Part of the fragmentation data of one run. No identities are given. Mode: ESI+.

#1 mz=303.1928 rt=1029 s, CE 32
- 80.9477 = 51
- 200.8808 = 58
- 216.8736 = 72
- 218.8898 = 100
- 244.8904 = 76
- 256.8910 = 38
- 257.8413 = 49
- 274.8464 = 30
- 274.9081 = 92
- 275.8528 = 58

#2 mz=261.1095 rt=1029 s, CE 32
- 67.9349 = 27
- 202.8683 = 39
- 217.0400 = 49
- 218.8686 = 23
- 219.8737 = 26
- 220.8791 = 100
- 247.0490 = 46

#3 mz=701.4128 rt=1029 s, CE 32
- 80.9477 = 10
- 126.9126 = 7
- 701.4063 = 100

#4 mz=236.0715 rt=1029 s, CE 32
- 80.9478 = 22
- 83.9297 = 26
- 107.9616 = 100
- 108.9592 = 25
- 125.9726 = 37
- 127.9684 = 19
- 174.0066 = 75
- 175.9991 = 28
- 176.0237 = 28
- 207.9670 = 28

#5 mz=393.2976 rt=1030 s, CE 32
- 80.9480 = 3
- 86.9950 = 1
- 102.0890 = 1
- 266.9698 = 2
- 267.9825 = 2
- 271.2824 = 2
- 393.3013 = 100

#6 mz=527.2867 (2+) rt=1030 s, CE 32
- 91.0392 = 14
- 200.9698 = 13
- 236.2387 = 15
- 264.2684 = 100
- 265.2728 = 14
- 280.0011 = 14
- 356.2312 = 13
- 381.0316 = 12
- 436.7543 = 15
- 492.4795 = 21

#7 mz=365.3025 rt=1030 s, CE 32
- 80.9481 = 12
- 138.0546 = 16
- 202.8735 = 28
- 218.8680 = 59
- 219.8699 = 9
- 220.8846 = 21
- 318.9190 = 19
- 336.9316 = 100
- 337.9343 = 13
- 365.3034 = 97

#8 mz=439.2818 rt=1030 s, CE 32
- 80.9475 = 5
- 90.9774 = 2
- 167.8074 = 2
- 184.0722 = 3
- 313.1391 = 2
- 315.1550 = 5
- 361.1952 = 2
- 379.3899 = 2
- 423.7965 = 3
- 439.2782 = 100

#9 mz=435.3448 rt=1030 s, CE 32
- 80.9479 = 15
- 82.9458 = 10
- 90.9761 = 10
- 184.0738 = 35
- 302.7533 = 10
- 302.8224 = 11
- 315.9193 = 10
- 426.3007 = 11
- 435.3496 = 100

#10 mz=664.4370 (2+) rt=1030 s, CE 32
- 384.1408 = 6
- 439.2026 = 7
- 440.2070 = 9
- 495.2666 = 10
- 496.2677 = 18
- 552.3319 = 16
- 608.3957 = 17
- 664.4375 = 100
- 1305.8899 = 10
- 1306.8942 = 6

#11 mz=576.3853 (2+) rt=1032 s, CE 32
- 80.9478 = 2
- 95.0860 = 2
- 157.0826 = 4
- 158.9638 = 1
- 264.2691 = 3
- 441.2996 = 2
- 442.2988 = 1
- 576.3775 = 100
- 1129.7788 = 12
- 1130.8041 = 7

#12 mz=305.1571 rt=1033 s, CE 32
- 67.9350 = 7
- 201.8656 = 9
- 202.8734 = 20
- 203.8793 = 7
- 218.8681 = 26
- 219.8749 = 10
- 220.8841 = 33
- 234.8995 = 6
- 290.9623 = 8
- 305.1583 = 100

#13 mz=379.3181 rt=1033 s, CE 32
- 52.0414 = 36
- 80.9479 = 70
- 211.9054 = 37
- 347.1713 = 100

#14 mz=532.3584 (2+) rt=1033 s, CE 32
- 80.9478 = 3
- 105.0331 = 5
- 113.1073 = 3
- 173.3542 = 3
- 194.0339 = 3
- 208.9884 = 3
- 302.8127 = 2
- 532.3552 = 100
- 1041.7144 = 13
- 1042.7074 = 7

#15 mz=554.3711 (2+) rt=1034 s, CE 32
- 105.0339 = 16
- 248.0823 = 17
- 251.9473 = 17
- 266.0924 = 13
- 268.9609 = 12
- 269.9572 = 91
- 287.9669 = 14
- 396.0994 = 72
- 522.2405 = 100
- 523.2382 = 15

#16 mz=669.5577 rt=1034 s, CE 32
- 80.9475 = 35
- 197.7754 = 24
- 301.2124 = 100

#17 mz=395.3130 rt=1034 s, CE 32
- 57.0699 = 8
- 71.0855 = 14
- 80.9478 = 20
- 105.0338 = 21
- 218.8688 = 10
- 268.9604 = 13
- 269.9572 = 16
- 349.1323 = 9
- 395.3147 = 100

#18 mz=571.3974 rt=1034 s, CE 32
- 142.8356 = 1
- 142.8622 = 1
- 203.0525 = 1
- 571.3969 = 100

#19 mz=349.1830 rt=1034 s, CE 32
- 64.9773 = 1
- 139.0145 = 2
- 196.9744 = 1
- 200.8787 = 3
- 216.8726 = 3
- 218.8887 = 3
- 272.9814 = 7
- 302.9448 = 2
- 320.9609 = 4
- 349.1828 = 100

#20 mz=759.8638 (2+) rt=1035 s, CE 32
- 184.0737 = 95
- 302.7990 = 10
- 405.8769 = 14
- 439.9176 = 38
- 453.9233 = 12
- 596.8934 = 24
- 598.8920 = 100
- 599.8978 = 30
- 757.8700 = 26
- 920.8369 = 11

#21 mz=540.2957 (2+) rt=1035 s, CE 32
- 80.9481 = 100
- 117.0927 = 33
- 144.5462 = 29
- 262.2533 = 76
- 264.2691 = 72
- 302.8012 = 59

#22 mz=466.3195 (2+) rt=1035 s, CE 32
- 80.9474 = 98
- 136.0003 = 37
- 215.9734 = 43
- 302.8044 = 56
- 451.9069 = 50
- 469.9056 = 44
- 856.8498 = 44
- 909.6506 = 100

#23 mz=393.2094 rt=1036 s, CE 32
- 57.0701 = 1
- 80.9472 = 3
- 90.9768 = 1
- 248.9529 = 2
- 266.9701 = 3
- 334.7816 = 2
- 393.2085 = 100

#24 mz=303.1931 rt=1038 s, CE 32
- 80.9480 = 43
- 200.8791 = 48
- 216.8729 = 49
- 218.8895 = 62
- 232.8955 = 28
- 244.8890 = 58
- 257.8441 = 31
- 274.9068 = 92
- 275.8535 = 36
- 303.1920 = 100

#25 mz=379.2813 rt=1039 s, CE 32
- 80.9477 = 91
- 220.0837 = 39
- 311.9032 = 45
- 333.1786 = 54
- 347.1750 = 100
- 350.4108 = 73
- 350.9108 = 69

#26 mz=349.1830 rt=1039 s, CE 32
- 64.9777 = 1
- 80.9478 = 1
- 139.0154 = 2
- 200.8779 = 3
- 216.8735 = 3
- 218.8891 = 3
- 272.9814 = 6
- 302.9468 = 4
- 320.9609 = 4
- 349.1826 = 100

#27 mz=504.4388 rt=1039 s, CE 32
- 56.0449 = 3
- 56.0516 = 2
- 80.9478 = 2
- 82.9453 = 1
- 126.1002 = 1
- 126.1177 = 1
- 443.9136 = 1
- 504.4394 = 100

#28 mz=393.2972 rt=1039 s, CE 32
- 80.9482 = 100
- 266.9691 = 58

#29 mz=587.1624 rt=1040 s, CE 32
- 80.9476 = 19
- 124.1294 = 11
- 180.9898 = 10
- 208.8795 = 10
- 441.2970 = 12
- 587.1600 = 100

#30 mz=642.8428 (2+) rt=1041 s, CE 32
- 126.0551 = 40
- 138.0551 = 30
- 144.0656 = 28
- 186.0762 = 38
- 204.0867 = 54
- 264.2685 = 100
- 265.2717 = 16
- 279.0023 = 25
- 279.9991 = 24
- 333.0247 = 16

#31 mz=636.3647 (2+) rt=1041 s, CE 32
- 226.0687 = 5
- 365.1042 = 4
- 388.1214 = 6
- 636.3649 = 100
- 722.5539 = 9
- 884.6089 = 33
- 885.6109 = 13
- 1046.6620 = 4
- 1249.7438 = 73
- 1250.7477 = 40

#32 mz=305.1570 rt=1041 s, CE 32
- 67.9351 = 12
- 201.8653 = 11
- 202.8736 = 27
- 203.8801 = 8
- 218.8681 = 34
- 219.8749 = 12
- 220.8840 = 42
- 234.9001 = 6
- 290.9620 = 12
- 305.1579 = 100

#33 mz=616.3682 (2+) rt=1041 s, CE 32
- 226.0686 = 10
- 264.2684 = 100
- 265.2716 = 13
- 347.0945 = 8
- 365.1049 = 6
- 388.1212 = 16
- 616.3663 = 15
- 712.2272 = 24
- 730.2375 = 38
- 731.2394 = 8

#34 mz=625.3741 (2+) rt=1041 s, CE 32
- 204.0868 = 10
- 226.0680 = 9
- 264.2685 = 100
- 265.2718 = 12
- 347.0944 = 10
- 388.1205 = 16
- 616.3685 = 13
- 712.2271 = 28
- 730.2380 = 38
- 884.6074 = 11

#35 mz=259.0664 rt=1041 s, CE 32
- 167.0190 = 11
- 183.0144 = 7
- 185.0296 = 33
- 197.0296 = 14
- 201.8652 = 8
- 215.0403 = 98
- 218.8673 = 12
- 219.8764 = 14
- 227.0480 = 8
- 245.0510 = 100

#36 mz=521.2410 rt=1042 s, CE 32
- 82.0653 = 5
- 252.2686 = 10
- 264.2686 = 100
- 265.2717 = 17
- 282.2784 = 12
- 283.2821 = 2
- 502.4981 = 2

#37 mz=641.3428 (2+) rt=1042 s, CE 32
- 126.0551 = 21
- 138.0550 = 26
- 144.0656 = 17
- 186.0763 = 27
- 204.0867 = 35
- 264.2685 = 100
- 277.0011 = 18
- 318.0264 = 19
- 330.0273 = 21
- 379.0313 = 23

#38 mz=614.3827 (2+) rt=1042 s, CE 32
- 126.0551 = 33
- 138.0550 = 57
- 144.0655 = 16
- 168.0655 = 20
- 186.0759 = 20
- 204.0866 = 34
- 264.2685 = 100
- 265.2709 = 10
- 520.5081 = 22
- 844.6183 = 12

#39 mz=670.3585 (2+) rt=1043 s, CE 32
- 138.0550 = 46
- 248.0518 = 33
- 264.2683 = 40
- 636.3626 = 100
- 636.8628 = 51
- 647.3569 = 58
- 647.8593 = 30
- 884.6111 = 55
- 1249.7433 = 58
- 1250.7446 = 27

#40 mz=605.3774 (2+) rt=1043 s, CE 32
- 126.0550 = 26
- 138.0550 = 80
- 168.0653 = 30
- 186.0762 = 13
- 204.0869 = 26
- 264.2687 = 100
- 265.2690 = 14
- 502.4957 = 12
- 605.3835 = 19
- 844.6077 = 22

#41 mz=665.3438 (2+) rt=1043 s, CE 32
- 301.9806 = 34
- 388.1213 = 72
- 496.2677 = 34
- 552.3311 = 22
- 608.3948 = 24
- 636.3601 = 28
- 884.6065 = 50
- 885.6111 = 23
- 1249.7185 = 100
- 1250.7255 = 52

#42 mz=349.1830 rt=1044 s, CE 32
- 64.9771 = 1
- 80.9483 = 2
- 139.0148 = 2
- 200.8787 = 4
- 216.8726 = 3
- 218.8885 = 3
- 272.9829 = 6
- 302.9454 = 3
- 320.9611 = 5
- 349.1825 = 100

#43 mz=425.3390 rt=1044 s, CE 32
- 80.9475 = 2
- 90.9768 = 1
- 281.1389 = 1
- 320.3803 = 1
- 365.1948 = 7
- 425.3376 = 100

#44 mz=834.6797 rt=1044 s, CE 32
- 184.0738 = 1
- 302.7709 = 1
- 654.6174 = 1
- 672.6299 = 1
- 834.6802 = 100

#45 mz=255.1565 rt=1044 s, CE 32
- 76.9328 = 13
- 80.9479 = 33
- 87.0801 = 35
- 196.9560 = 11
- 212.8809 = 21
- 223.0946 = 18
- 227.0260 = 10
- 230.8893 = 8
- 241.0416 = 13
- 255.1574 = 100

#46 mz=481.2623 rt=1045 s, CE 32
- 51.0379 = 3
- 58.9381 = 3
- 80.9476 = 8
- 90.9753 = 3
- 191.8732 = 2
- 291.8091 = 3
- 302.7555 = 2
- 481.2595 = 100

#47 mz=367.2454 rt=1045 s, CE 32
- 80.9476 = 13
- 82.9445 = 9
- 90.9762 = 6
- 184.0733 = 25
- 220.8689 = 9
- 258.9995 = 9
- 320.9218 = 10
- 338.9317 = 21
- 358.2227 = 6
- 367.2477 = 100

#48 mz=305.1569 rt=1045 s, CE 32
- 67.9350 = 9
- 201.8653 = 11
- 202.8732 = 28
- 203.8795 = 9
- 218.8680 = 32
- 219.8748 = 12
- 220.8838 = 41
- 234.8997 = 8
- 290.9631 = 11
- 305.1579 = 100

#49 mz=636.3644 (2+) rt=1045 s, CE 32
- 184.0740 = 54
- 186.9311 = 32
- 302.7870 = 54
- 345.3153 = 33
- 624.3350 = 42
- 1249.7192 = 100
- 1250.7219 = 63

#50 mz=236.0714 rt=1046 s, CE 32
- 51.9404 = 25
- 83.9300 = 23
- 107.9616 = 100
- 108.9593 = 26
- 125.9720 = 43
- 130.9435 = 25
- 174.0062 = 94
- 175.9972 = 23
- 176.0224 = 46
- 207.9673 = 26

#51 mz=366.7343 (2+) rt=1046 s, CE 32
- 86.0963 = 14
- 184.0733 = 100
- 259.0008 = 15
- 337.9319 = 35
- 338.9330 = 15
- 357.2308 = 16
- 357.7299 = 30
- 358.2320 = 14
- 366.7333 = 9
- 468.2137 = 10

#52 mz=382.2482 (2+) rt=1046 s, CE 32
- 86.0965 = 13
- 184.0735 = 100
- 259.0014 = 10
- 293.1521 = 21
- 294.1592 = 10
- 356.7277 = 17
- 357.2299 = 31
- 357.7294 = 44
- 366.7346 = 11
- 373.7421 = 7

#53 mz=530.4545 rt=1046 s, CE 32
- 90.9145 = 26
- 122.1329 = 31
- 184.0726 = 40
- 264.2703 = 100

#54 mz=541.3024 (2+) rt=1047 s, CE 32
- 85.0285 = 11
- 97.0285 = 11
- 236.9908 = 11
- 264.2685 = 100
- 265.2719 = 15
- 279.0006 = 11
- 369.7442 = 11
- 370.2428 = 12
- 382.0298 = 13
- 520.5062 = 15

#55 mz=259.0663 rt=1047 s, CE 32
- 167.0188 = 11
- 185.0296 = 32
- 197.0293 = 14
- 201.0257 = 6
- 201.8674 = 6
- 215.0402 = 100
- 218.8685 = 14
- 219.8764 = 15
- 227.0490 = 8
- 245.0509 = 100

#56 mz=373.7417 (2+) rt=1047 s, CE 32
- 86.0964 = 15
- 184.0735 = 100
- 259.0022 = 13
- 293.1528 = 15
- 294.1538 = 10
- 356.7202 = 9
- 357.2356 = 22
- 357.7301 = 36
- 358.2304 = 14
- 468.2172 = 8

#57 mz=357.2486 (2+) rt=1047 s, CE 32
- 86.0964 = 20
- 184.0735 = 100
- 202.8721 = 15
- 218.8681 = 8
- 264.2691 = 8
- 290.9623 = 15
- 293.1530 = 14
- 296.9542 = 12
- 308.9747 = 13
- 348.2444 = 19

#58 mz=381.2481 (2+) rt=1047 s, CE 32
- 86.0966 = 10
- 184.0735 = 24
- 256.0033 = 36
- 355.7324 = 18
- 356.2299 = 100
- 356.7314 = 29
- 365.2364 = 7
- 372.2446 = 9
- 406.1385 = 9
- 465.2139 = 8

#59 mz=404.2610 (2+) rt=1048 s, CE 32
- 86.0964 = 11
- 184.0737 = 100
- 258.9991 = 9
- 293.1524 = 15
- 294.1546 = 16
- 356.7267 = 13
- 357.2292 = 29
- 357.7288 = 46
- 358.2289 = 14
- 366.2356 = 8

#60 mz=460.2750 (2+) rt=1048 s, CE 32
- 85.0288 = 14
- 91.0391 = 16
- 97.0285 = 15
- 237.9885 = 17
- 264.2685 = 100
- 265.2725 = 20
- 279.9996 = 12
- 382.0311 = 16
- 399.2175 = 15
- 520.5082 = 13

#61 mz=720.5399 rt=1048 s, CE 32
- 80.0538 = 3
- 80.0634 = 2
- 86.0960 = 3
- 124.9984 = 2
- 184.0736 = 30
- 185.0763 = 4
- 351.2309 = 6
- 352.2310 = 3
- 540.4808 = 1
- 720.5450 = 100

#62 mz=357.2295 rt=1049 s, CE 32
- 184.0742 = 92
- 202.8738 = 93
- 218.8677 = 67
- 220.8855 = 65
- 278.9407 = 41
- 290.9635 = 78
- 296.9532 = 77
- 308.9745 = 79
- 314.9621 = 39
- 357.2248 = 100

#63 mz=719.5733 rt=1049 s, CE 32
- 79.9474 = 4
- 86.0968 = 4
- 95.0858 = 3
- 135.1172 = 3
- 147.1185 = 4
- 161.1330 = 5
- 184.0736 = 49
- 184.1089 = 3
- 351.2283 = 79
- 719.5754 = 100

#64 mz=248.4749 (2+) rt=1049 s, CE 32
- 99.0443 = 35
- 147.9902 = 50
- 159.0650 = 72
- 188.0203 = 100
- 189.0051 = 43
- 220.4425 = 37
- 227.4524 = 65
- 233.1540 = 44
- 234.0326 = 32
- 236.4594 = 42

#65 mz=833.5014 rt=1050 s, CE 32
- 72.0287 = 42
- 184.0719 = 100
- 302.8125 = 44
- 476.5443 = 44
- 497.5825 = 49
- 514.4567 = 81
- 638.4354 = 48
- 697.5132 = 74
- 806.4957 = 48

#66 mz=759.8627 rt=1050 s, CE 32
- 80.9480 = 9
- 86.0964 = 14
- 184.0734 = 100
- 291.8050 = 12
- 362.1704 = 9
- 368.3285 = 10
- 397.9138 = 11
- 439.9182 = 19
- 576.4969 = 40
- 598.8887 = 30

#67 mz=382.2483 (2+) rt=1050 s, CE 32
- 86.0967 = 17
- 184.0734 = 100
- 293.1503 = 22
- 293.6583 = 10
- 300.1617 = 12
- 356.7259 = 21
- 357.2313 = 41
- 357.7297 = 55
- 366.7363 = 13
- 468.2159 = 10

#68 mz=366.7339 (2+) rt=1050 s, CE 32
- 57.0702 = 28
- 69.0698 = 34
- 83.0856 = 42
- 97.1013 = 40
- 138.0549 = 30
- 219.8685 = 27
- 331.3360 = 34
- 337.9321 = 100
- 338.9327 = 42
- 349.3469 = 48

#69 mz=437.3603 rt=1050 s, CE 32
- 113.9525 = 1
- 405.3346 = 1
- 437.3610 = 100

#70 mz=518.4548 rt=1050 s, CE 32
- 57.0704 = 1
- 80.9478 = 2
- 86.8832 = 1
- 100.1119 = 1
- 167.9818 = 2
- 195.9778 = 3
- 280.2631 = 2
- 397.3670 = 2
- 491.3678 = 2
- 518.4564 = 100

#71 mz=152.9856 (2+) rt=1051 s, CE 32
- 74.9375 = 8
- 88.9533 = 36
- 91.9400 = 5
- 104.9482 = 92
- 106.9639 = 100
- 116.9462 = 32
- 118.9637 = 20
- 120.9796 = 22
- 125.0390 = 10
- 134.9584 = 9

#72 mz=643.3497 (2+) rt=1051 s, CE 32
- 161.1316 = 100
- 161.1663 = 65
- 644.9893 = 92
- 645.0967 = 86

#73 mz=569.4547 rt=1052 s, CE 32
- 80.9483 = 24
- 145.8994 = 16
- 513.3873 = 34
- 541.4630 = 100

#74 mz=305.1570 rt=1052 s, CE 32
- 67.9350 = 11
- 201.8655 = 12
- 202.8730 = 27
- 203.8790 = 8
- 218.8683 = 35
- 219.8742 = 12
- 220.8840 = 44
- 234.8995 = 8
- 290.9618 = 13
- 305.1577 = 100

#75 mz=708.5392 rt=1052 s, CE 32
- 177.1171 = 1
- 184.0751 = 1
- 203.0546 = 1
- 528.4763 = 1
- 708.5392 = 100

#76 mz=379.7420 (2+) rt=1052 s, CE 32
- 86.0965 = 14
- 125.0001 = 5
- 184.0735 = 100
- 251.1218 = 5
- 259.0009 = 11
- 262.2530 = 7
- 370.2388 = 8
- 370.7367 = 46
- 371.2381 = 17
- 379.7421 = 8

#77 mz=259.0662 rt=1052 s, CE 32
- 167.0202 = 10
- 185.0298 = 31
- 197.0312 = 12
- 201.0249 = 10
- 201.8648 = 6
- 215.0401 = 100
- 218.8689 = 13
- 219.8764 = 15
- 227.0499 = 8
- 245.0507 = 99

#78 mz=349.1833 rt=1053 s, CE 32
- 102.9484 = 1
- 139.0153 = 1
- 200.8788 = 4
- 216.8721 = 4
- 218.8885 = 3
- 268.9949 = 1
- 272.9819 = 7
- 302.9480 = 4
- 320.9606 = 6
- 349.1831 = 100

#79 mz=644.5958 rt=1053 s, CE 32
- 161.1329 = 1
- 644.5953 = 100

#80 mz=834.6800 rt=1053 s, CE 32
- 92.7349 = 3
- 98.1420 = 1
- 98.1546 = 1
- 184.0740 = 2
- 249.7732 = 1
- 834.6804 = 100

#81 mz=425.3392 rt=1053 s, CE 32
- 57.0893 = 1
- 80.9482 = 1
- 184.0734 = 1
- 185.9746 = 1
- 275.9604 = 1
- 281.1358 = 1
- 357.1520 = 2
- 365.1943 = 6
- 393.2471 = 1
- 425.3403 = 100

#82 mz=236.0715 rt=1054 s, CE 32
- 83.9300 = 21
- 107.9616 = 100
- 108.9598 = 22
- 125.9721 = 31
- 127.9683 = 18
- 130.9436 = 20
- 174.0064 = 74
- 175.9973 = 20
- 176.0229 = 38
- 207.9682 = 25

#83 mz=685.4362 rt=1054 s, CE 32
- 69.9409 = 1
- 86.0969 = 1
- 184.0733 = 6
- 685.4346 = 100

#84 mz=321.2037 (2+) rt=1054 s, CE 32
- 188.8773 = 22
- 204.8729 = 29
- 206.8885 = 44
- 218.8861 = 13
- 220.8623 = 21
- 221.8818 = 12
- 222.8836 = 32
- 306.9409 = 63
- 321.2075 = 100
- 324.9537 = 33

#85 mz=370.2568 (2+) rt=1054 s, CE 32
- 184.0733 = 48
- 202.8743 = 22
- 218.8692 = 11
- 220.8852 = 13
- 304.9412 = 32
- 310.9341 = 12
- 311.2942 = 100
- 322.9536 = 34
- 324.9516 = 12
- 370.2552 = 34

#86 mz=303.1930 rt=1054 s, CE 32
- 199.8708 = 25
- 200.8788 = 69
- 216.8727 = 62
- 218.8907 = 100
- 232.8951 = 39
- 244.8908 = 67
- 256.8912 = 36
- 274.9066 = 96
- 275.8512 = 39
- 303.1903 = 92

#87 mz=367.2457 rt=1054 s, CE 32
- 80.9480 = 10
- 203.8782 = 5
- 204.8750 = 6
- 219.8666 = 5
- 220.8673 = 7
- 320.9212 = 6
- 338.9334 = 26
- 367.2462 = 100

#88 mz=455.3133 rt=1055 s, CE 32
- 80.9477 = 3
- 107.8537 = 2
- 203.8815 = 4
- 329.1739 = 3
- 455.3164 = 100

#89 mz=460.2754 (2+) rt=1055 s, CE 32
- 85.0286 = 16
- 91.0390 = 18
- 97.0287 = 18
- 237.9885 = 12
- 264.2684 = 100
- 265.2732 = 14
- 339.2035 = 10
- 382.0285 = 13
- 399.2211 = 12
- 520.5101 = 12

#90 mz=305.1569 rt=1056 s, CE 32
- 67.9350 = 10
- 201.8657 = 11
- 202.8733 = 27
- 203.8797 = 9
- 218.8683 = 35
- 219.8751 = 13
- 220.8838 = 47
- 234.8999 = 8
- 290.9610 = 12
- 305.1580 = 100

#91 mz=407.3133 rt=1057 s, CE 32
- 50.9328 = 1
- 80.9484 = 1
- 407.3139 = 100

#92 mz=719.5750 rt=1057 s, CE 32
- 86.0963 = 9
- 104.1078 = 2
- 125.0003 = 7
- 184.0736 = 100
- 184.1023 = 2
- 351.2293 = 14
- 719.5759 = 17

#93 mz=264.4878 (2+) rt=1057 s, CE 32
- 74.9375 = 18
- 146.9751 = 21
- 220.4444 = 31
- 227.4516 = 100
- 227.9522 = 38
- 234.4596 = 57
- 234.9603 = 21
- 236.4565 = 45
- 236.9573 = 17
- 243.4657 = 19

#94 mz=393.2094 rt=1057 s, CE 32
- 57.0703 = 1
- 80.9476 = 3
- 86.0955 = 1
- 149.0587 = 2
- 266.9810 = 1
- 302.8099 = 2
- 393.2070 = 100

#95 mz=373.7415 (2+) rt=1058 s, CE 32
- 86.0968 = 19
- 184.0734 = 100
- 259.0042 = 17
- 284.2657 = 31
- 286.1423 = 14
- 324.9553 = 12
- 364.2377 = 19
- 364.7365 = 28
- 365.2385 = 13
- 373.7445 = 11

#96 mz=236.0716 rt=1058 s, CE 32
- 51.9402 = 24
- 107.9619 = 100
- 108.9594 = 21
- 125.9721 = 32
- 130.9438 = 24
- 174.0056 = 79
- 175.9969 = 18
- 176.0223 = 38
- 189.9562 = 25
- 207.9659 = 26

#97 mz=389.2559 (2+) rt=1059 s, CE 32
- 86.0965 = 12
- 184.0736 = 100
- 259.0002 = 10
- 286.1435 = 18
- 287.1521 = 12
- 363.7344 = 17
- 364.2384 = 28
- 364.7373 = 45
- 373.7433 = 11
- 389.2574 = 7

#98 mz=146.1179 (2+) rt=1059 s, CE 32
- 51.9403 = 30
- 67.9350 = 67
- 68.9427 = 31
- 83.9299 = 79
- 84.9376 = 30
- 87.0440 = 100
- 101.9405 = 47
- 102.9482 = 57
- 118.9429 = 35
- 119.9513 = 59

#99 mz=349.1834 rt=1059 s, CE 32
- 139.0155 = 2
- 150.0094 = 1
- 200.8779 = 3
- 216.8753 = 4
- 218.8895 = 4
- 272.9820 = 8
- 302.7943 = 1
- 302.9464 = 4
- 320.9591 = 6
- 349.1827 = 100

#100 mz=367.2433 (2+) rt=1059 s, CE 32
- 80.9478 = 5
- 208.8852 = 3
- 218.8692 = 3
- 220.8696 = 5
- 320.9300 = 7
- 338.9334 = 28
- 367.2471 = 100

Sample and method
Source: Homo sapiens
MS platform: Thermo Q Exactive HF-X Orbitrap
Material: seminal plasma
Birth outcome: Live birth
Clinical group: normal semen quality
Sample: seminal quality: NSQ; chromatography: Reversed phase; Acquity UPLC HSS T3 C18 (100 x 2.1mm, 1.8um)
Dataset: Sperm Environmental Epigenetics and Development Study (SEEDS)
